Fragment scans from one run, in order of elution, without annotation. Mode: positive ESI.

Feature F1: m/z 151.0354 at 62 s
66.019;100 67.019;11 68.016;18 68.982;93 69.984;18
70.981;10 82.013;4 110.009;45 111.009;14 112.008;7

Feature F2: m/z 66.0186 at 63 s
50.989;56 51.985;87 53.020;37 54.016;12 56.013;3
60.511;100 61.511;13

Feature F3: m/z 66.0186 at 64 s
49.999;4 50.988;95 51.985;98 52.981;5 53.018;45
60.512;100 61.010;48 61.508;16 64.002;16 66.020;22

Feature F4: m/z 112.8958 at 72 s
68.984;3 112.896;100

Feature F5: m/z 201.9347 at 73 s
140.911;3 201.934;100

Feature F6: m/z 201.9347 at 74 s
142.911;1 201.933;100

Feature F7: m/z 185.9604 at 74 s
100.735;2 185.960;100

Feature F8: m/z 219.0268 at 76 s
86.100;2 146.919;1 156.886;1 162.956;6 219.027;100

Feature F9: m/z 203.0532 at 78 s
112.112;2 129.141;2 142.994;1 146.982;4 203.053;100

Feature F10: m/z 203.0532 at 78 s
112.108;3 129.140;2 146.983;2 203.054;100

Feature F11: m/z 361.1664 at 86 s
60.080;11 127.032;20 132.077;5 186.107;64 187.108;6
230.097;100 231.098;15 232.093;6

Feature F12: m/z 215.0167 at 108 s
67.052;1 198.048;2 215.017;100

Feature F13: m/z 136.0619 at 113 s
135.029;1 136.061;100

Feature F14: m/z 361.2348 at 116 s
60.080;3 85.028;11 145.048;5 152.057;62 204.123;100
205.125;12

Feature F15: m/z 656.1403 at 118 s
76.020;7 137.046;100 138.048;6 162.024;3 179.048;43
180.048;3 233.063;6 308.093;52 309.094;9 310.085;6
349.058;4

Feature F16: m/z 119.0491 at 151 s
91.055;4 119.049;100

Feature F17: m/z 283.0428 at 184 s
70.062;10 84.040;4 86.005;11 108.009;7 110.060;5
114.030;3 130.044;4 132.012;52 132.100;4 136.059;5
152.038;100 154.036;3

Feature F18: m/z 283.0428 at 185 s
86.006;16 87.997;5 108.010;15 132.012;73 138.022;4
152.037;100 153.038;10 154.034;6 155.037;3 180.112;4

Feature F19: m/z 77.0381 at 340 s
51.022;18 52.024;7 53.039;6 77.038;100

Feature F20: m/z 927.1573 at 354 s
252.074;70 253.075;6 464.082;100 465.086;16 466.084;6

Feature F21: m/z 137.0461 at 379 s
81.936;2 137.046;100

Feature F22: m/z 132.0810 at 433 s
131.055;1 131.073;2 132.081;100

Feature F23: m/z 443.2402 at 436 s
70.065;3 89.059;23 133.086;16 146.059;8 188.071;100
189.076;7 205.097;42 206.100;5 239.146;15 243.046;3

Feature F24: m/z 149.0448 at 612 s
73.047;32 75.025;11 115.004;4 133.013;100 134.011;6
135.010;11 136.008;7 149.043;16

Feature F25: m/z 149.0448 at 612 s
73.046;11 75.026;15 76.028;7 81.068;4 104.982;4
116.999;3 133.014;100 134.013;20 135.010;8 149.045;15

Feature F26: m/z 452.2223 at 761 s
86.096;3 98.057;4 104.052;5 120.081;100 121.084;11
146.063;7 279.169;11 280.175;5

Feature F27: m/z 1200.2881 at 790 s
1095.466;63 1115.922;66 1142.888;82 1193.366;100 1195.188;70
1195.346;71 1195.530;68 1195.813;70 1196.307;67 1196.839;78
1196.908;67 1197.074;75 1197.828;82 1198.290;69 1198.486;85

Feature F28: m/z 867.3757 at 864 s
453.169;100 454.168;21 455.171;10

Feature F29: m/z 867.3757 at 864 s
184.071;4 453.170;100 454.171;24 455.169;12

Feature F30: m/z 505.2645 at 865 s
121.065;100 122.067;5 385.204;8 386.209;4 387.201;5
505.263;52

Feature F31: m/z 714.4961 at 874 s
184.074;4 282.280;100 283.282;20 284.282;4 300.289;10
301.292;4 575.502;6

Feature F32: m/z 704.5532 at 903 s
89.060;14 133.086;10 184.074;100 185.077;12

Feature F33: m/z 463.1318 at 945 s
73.047;6 85.062;4 89.060;4 111.113;5 149.046;29
151.043;8 207.029;37 208.023;6 209.030;12 223.065;91
224.061;10 225.060;17 267.000;15 281.051;100 282.052;35
283.047;14 284.047;5 297.082;9 341.012;8 342.020;5
355.073;13 357.077;4

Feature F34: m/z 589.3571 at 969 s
51.023;3 121.065;88 122.069;7 349.244;3 469.297;9
589.356;100

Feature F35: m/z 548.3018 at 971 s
119.086;100 120.089;9 133.065;15 263.126;11 264.133;4

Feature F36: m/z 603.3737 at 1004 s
77.040;3 98.985;3 121.065;58 122.069;5 177.162;2
185.133;2 199.145;2 203.177;2 313.165;2 483.318;4
485.314;2 486.314;2 603.374;100

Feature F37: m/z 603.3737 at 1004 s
77.039;3 121.064;66 122.069;6 155.010;2 483.315;7
485.307;3 603.373;100

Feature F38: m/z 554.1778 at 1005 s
73.047;39 74.047;6 147.063;5 207.033;10 208.036;6
223.064;68 224.067;17 225.061;7 267.000;23 267.999;10
268.993;4 281.051;41 282.052;10 283.054;7 297.083;3
355.072;100 356.071;34 357.072;31 358.065;7 371.102;16
372.103;7 429.079;4

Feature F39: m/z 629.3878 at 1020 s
77.035;5 89.060;5 121.064;84 122.069;6 133.085;6
134.089;4 147.113;5 417.252;3 509.333;8 511.322;4
629.387;100

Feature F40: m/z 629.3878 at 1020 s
67.052;4 89.060;8 103.051;4 121.064;80 122.069;9
264.259;3 331.167;3 509.323;7 510.322;3 511.328;5
629.387;100

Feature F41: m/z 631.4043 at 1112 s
103.055;3 121.065;73 122.068;6 131.088;2 337.273;4
511.341;5 631.403;100

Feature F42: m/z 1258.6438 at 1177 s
509.184;5 565.246;12 621.314;100 622.315;41 623.317;6

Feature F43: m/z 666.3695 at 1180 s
57.072;12 110.107;10 121.099;5 160.085;12 184.070;7
271.207;13 279.111;13 283.266;7 335.175;10 378.079;10
433.162;7 456.195;6 509.184;39 510.192;7 565.242;16
566.242;14 621.309;100 622.314;53 623.317;10 624.321;6
632.556;12 666.369;12

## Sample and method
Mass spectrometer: 6545 Q-TOF LC/MS
Run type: pooled QC
Dataset: Metabolomics Workbench ST001610 - GNPS Control (DMSO 0.1%; v/v) and 10 uM DRB18 treated A549 lung cancer cells in vitro for 48 hours
